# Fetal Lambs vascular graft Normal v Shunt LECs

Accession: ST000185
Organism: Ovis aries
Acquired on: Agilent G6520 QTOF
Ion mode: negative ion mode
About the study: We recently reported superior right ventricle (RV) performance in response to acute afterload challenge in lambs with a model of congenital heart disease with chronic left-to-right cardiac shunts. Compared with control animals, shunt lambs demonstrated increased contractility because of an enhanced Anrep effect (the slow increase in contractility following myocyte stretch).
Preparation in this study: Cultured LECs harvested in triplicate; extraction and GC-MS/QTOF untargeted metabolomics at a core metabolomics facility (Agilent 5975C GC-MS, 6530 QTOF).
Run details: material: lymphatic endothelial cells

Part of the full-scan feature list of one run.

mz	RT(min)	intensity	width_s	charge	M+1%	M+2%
244.968	26.10	1.8e3	8	-	-	-
370.869	26.12	2.2e3	23	-	-	-
119.036	26.15	2.4e4	711	-	-	-
534.807	26.15	4.4e3	276	-	-	-
242.966	26.15	3.4e3	144	1	25	-
881.023	26.34	1.9e3	95	-	-	-
474.841	26.35	9.2e3	28	-	-	-
436.859	26.35	1.8e3	35	-	-	-
706.993	26.37	1.6e3	106	-	-	-
456.831	26.39	3.8e3	26	1	43	-
395.867	26.39	2.9e3	29	-	-	-
536.806	26.39	1.7e3	21	-	-	-
258.920	26.40	4.4e3	19	-	-	-
473.844	26.40	2.5e3	28	-	-	-
414.864	26.42	3.1e3	21	-	-	-
412.827	26.44	3.4e3	34	-	-	-
398.862	26.44	2.8e3	30	-	-	-
176.929	26.44	1.8e3	52	-	-	-
192.993	26.45	1.7e3	10	-	-	-
440.865	26.49	2.3e3	29	-	-	-
186.975	26.49	2.1e3	43	-	-	-
244.965	26.49	1.7e3	17	-	-	-
336.898	26.50	1.3e4	31	-	-	-
337.897	26.50	3.5e3	29	-	-	-
121.030	26.52	7.3e3	63	-	-	-
234.920	26.52	1.7e3	17	-	-	-
192.883	26.54	1.7e3	84	-	-	-
293.889	26.55	2.5e3	10	-	-	-
338.896	26.55	2.4e3	23	-	-	-
352.856	26.57	3.4e3	39	-	-	-
156.947	26.57	3.0e3	49	-	-	-
254.903	26.57	2.1e3	43	-	-	-
116.962	26.59	2.6e3	55	-	-	-
335.901	26.60	3.5e3	30	-	-	-
310.901	26.62	4.9e3	37	-	-	-
232.924	26.64	1.1e4	81	-	-	-
294.889	26.64	2.5e3	36	-	-	-
233.924	26.64	2.2e3	40	-	-	-
293.891	26.65	2.5e3	38	-	-	-
174.956	26.67	3.7e3	56	-	-	-
155.947	26.67	3.6e3	52	-	-	-
235.016	26.67	2.4e3	16	-	-	-
172.958	26.69	3.9e4	56	-	-	-
370.868	26.69	3.4e3	39	1	28	-
173.958	26.70	4.3e3	55	-	-	-
258.921	26.70	4.0e3	18	-	-	-
292.891	26.72	1.1e4	39	-	-	-
274.880	26.72	2.7e3	35	-	-	-
414.856	26.72	2.0e3	10	1	37	-
1040.037	26.72	1.9e3	158	-	-	-
154.947	26.75	3.0e4	61	-	-	-
136.937	26.75	8.7e3	56	-	-	-
433.294	26.89	4.9e3	35	1	34	-
235.181	26.89	3.4e3	30	-	-	-
225.012	26.89	2.8e3	11	-	-	-
330.984	26.89	2.3e3	12	-	-	-
380.974	26.90	1.7e3	12	-	-	-
199.170	26.92	3.0e3	11	-	-	-
193.018	26.94	1.8e3	12	-	-	-
407.278	26.94	1.6e3	35	-	-	-
265.148	26.99	3.0e4	11	1	13	7
227.202	26.99	2.7e3	16	1	18	-
439.113	26.99	2.2e3	9	1	36	-
248.973	27.00	3.4e4	21	1	4	-
256.236	27.00	2.1e3	113	-	-	-
293.179	27.02	2.0e3	27	-	-	-
311.168	27.04	5.6e3	16	-	-	-
325.184	27.04	2.5e3	74	1	22	-
194.935	27.05	2.1e3	15	-	-	-
286.910	27.12	1.8e3	13	-	-	-
171.137	27.19	1.9e3	15	-	-	-
286.912	27.32	2.1e3	98	-	-	-
300.991	27.35	2.1e3	37	-	-	-
412.827	27.44	2.1e3	12	-	-	-
300.988	27.44	1.6e3	8	-	-	-
208.934	27.50	1.8e3	192	-	-	-
282.251	27.52	1.7e3	65	-	-	-
193.024	27.54	1.8e3	13	-	-	-
414.857	27.57	1.8e3	11	-	-	-
254.901	27.59	1.7e3	122	-	-	-
201.025	27.80	2.2e3	45	-	-	-
412.830	27.82	2.1e3	40	-	-	-
194.892	27.90	2.0e3	15	-	-	-
302.987	27.90	1.7e3	27	-	-	-
194.934	27.92	1.7e3	39	-	-	-
456.832	27.95	2.0e3	87	-	-	-
414.860	28.07	1.6e3	16	-	-	-
193.025	28.09	1.9e3	4	-	-	-
235.181	28.14	1.7e3	81	-	-	-
412.834	28.17	2.0e3	11	-	-	-
398.861	28.19	1.7e3	109	-	-	-
258.917	28.24	2.0e3	6	-	-	-
352.855	28.25	2.0e3	64	1	23	-
302.988	28.25	1.7e3	27	-	-	-
412.831	28.27	1.9e3	21	-	-	-
192.993	28.30	1.7e3	12	-	-	-
258.920	28.35	2.1e3	40	1	23	-
414.852	28.45	1.6e3	16	-	-	-
193.032	28.49	1.9e3	12	-	-	-
194.894	28.55	2.1e3	8	-	-	-
141.016	28.55	1.7e3	129	-	-	-
120.038	28.67	2.1e3	173	-	-	-
176.045	28.70	2.4e3	326	-	-	-
194.896	28.74	2.2e3	14	-	-	-
171.138	28.75	2.3e3	90	-	-	-
302.988	28.75	1.8e3	29	-	-	-
414.855	28.82	1.8e3	13	-	-	-
286.914	28.82	1.7e3	14	-	-	-
412.829	28.82	1.7e3	14	-	-	-
412.833	28.87	1.9e3	16	-	-	-
256.235	29.02	1.7e3	23	-	-	-
706.995	29.02	1.7e3	59	-	-	-
258.919	29.13	1.7e3	79	-	-	-
1040.038	29.18	1.6e3	60	-	-	-
171.138	29.38	2.3e3	38	-	-	-
194.935	29.38	1.6e3	32	-	-	-
256.236	29.50	2.4e3	147	-	-	-
171.136	29.53	2.2e3	14	-	-	-
235.019	29.55	2.7e3	9	-	-	-
266.151	29.58	1.6e3	99	-	-	-
311.169	29.63	3.1e3	225	-	-	-
192.882	29.63	1.9e3	117	-	-	-
192.993	29.75	1.7e3	15	-	-	-
304.986	29.77	1.6e3	102	-	-	-
235.001	29.80	2.9e3	7	-	-	-
193.022	29.80	2.1e3	7	-	-	-
410.856	29.82	1.8e3	14	1	26	-
302.987	29.83	2.0e3	47	-	-	-
233.044	29.95	1.7e3	108	-	-	-
194.891	30.02	1.9e3	8	-	-	-
235.017	30.13	2.8e3	8	-	-	-
192.883	30.22	1.8e3	80	-	-	-
235.019	30.37	2.7e3	12	-	-	-
192.994	30.38	2.0e3	12	-	-	-
235.014	30.45	3.3e3	8	-	-	-
474.844	30.52	2.3e3	75	-	-	-
254.901	30.57	1.7e3	124	-	-	-
227.203	30.60	1.9e3	15	-	-	-
249.015	30.62	7.1e3	17	-	-	-
193.032	30.63	2.0e3	21	-	-	-
194.886	30.65	1.9e3	16	-	-	-
325.184	30.67	2.4e3	369	-	-	-
249.012	30.70	7.4e3	15	-	-	-
282.251	30.75	2.1e3	186	-	-	-
235.015	30.77	3.2e3	13	-	-	-
410.855	30.82	1.7e3	39	1	23	-
302.988	30.88	2.4e3	94	-	-	-
171.138	31.02	2.6e3	197	-	-	-
249.015	31.03	7.2e3	24	1	13	-
235.002	31.10	3.3e3	16	-	-	-
194.892	31.10	1.9e3	13	-	-	-
192.993	31.23	2.2e3	26	-	-	-
193.030	31.25	2.1e3	19	-	-	-
192.883	31.30	1.7e3	134	-	-	-
194.885	31.30	1.7e3	8	-	-	-
235.003	31.55	3.4e3	17	-	-	-
192.993	31.60	2.1e3	11	-	-	-
235.014	31.62	3.6e3	14	-	-	-
193.028	31.62	1.9e3	15	-	-	-
121.037	31.68	1.7e3	17	-	-	-
194.888	31.77	1.7e3	13	-	-	-
304.988	31.78	1.7e3	53	-	-	-
233.044	31.83	1.8e3	88	-	-	-
249.016	31.90	7.3e3	16	1	10	-
311.168	31.93	2.5e3	42	-	-	-
176.044	31.93	2.1e3	12	-	-	-
235.015	31.95	3.1e3	7	-	-	-
121.033	31.98	1.6e3	17	-	-	-
193.032	32.03	1.7e3	12	-	-	-
276.947	32.20	1.6e3	52	-	-	-
410.856	32.25	1.7e3	53	-	-	-
282.252	32.30	2.1e3	209	-	-	-
302.988	32.33	2.2e3	54	-	-	-
121.036	32.38	1.6e3	27	-	-	-
436.862	32.40	1.7e3	18	-	-	-
201.027	32.57	3.3e3	10	-	-	-
193.034	32.60	2.0e3	35	-	-	-
233.045	32.70	1.7e3	66	-	-	-
249.015	32.90	7.3e3	35	-	-	-
194.887	32.92	1.8e3	5	-	-	-
304.986	33.23	1.7e3	51	-	-	-
305.217	33.40	1.8e3	35	-	-	-
193.034	33.45	2.0e3	10	-	-	-
249.015	33.48	6.7e3	9	-	-	-
194.885	33.50	1.7e3	22	-	-	-
244.966	33.55	3.8e3	463	-	-	-
254.901	33.60	1.7e3	43	-	-	-
227.201	33.63	1.9e3	98	1	18	-
302.989	33.65	2.1e3	73	-	-	-
143.107	33.70	2.7e3	451	-	-	-
249.016	33.78	6.9e3	30	-	-	-
302.990	33.90	1.7e3	9	-	-	-
254.898	33.92	1.7e3	14	-	-	-
171.138	34.07	2.6e3	92	-	-	-
193.029	34.33	1.9e3	11	-	-	-
282.251	34.42	2.3e3	24	-	-	-
235.010	34.52	4.2e3	38	-	-	-
248.973	34.55	1.7e4	52	-	-	-
192.993	34.77	2.5e3	147	-	-	-
193.030	34.85	2.0e3	9	-	-	-
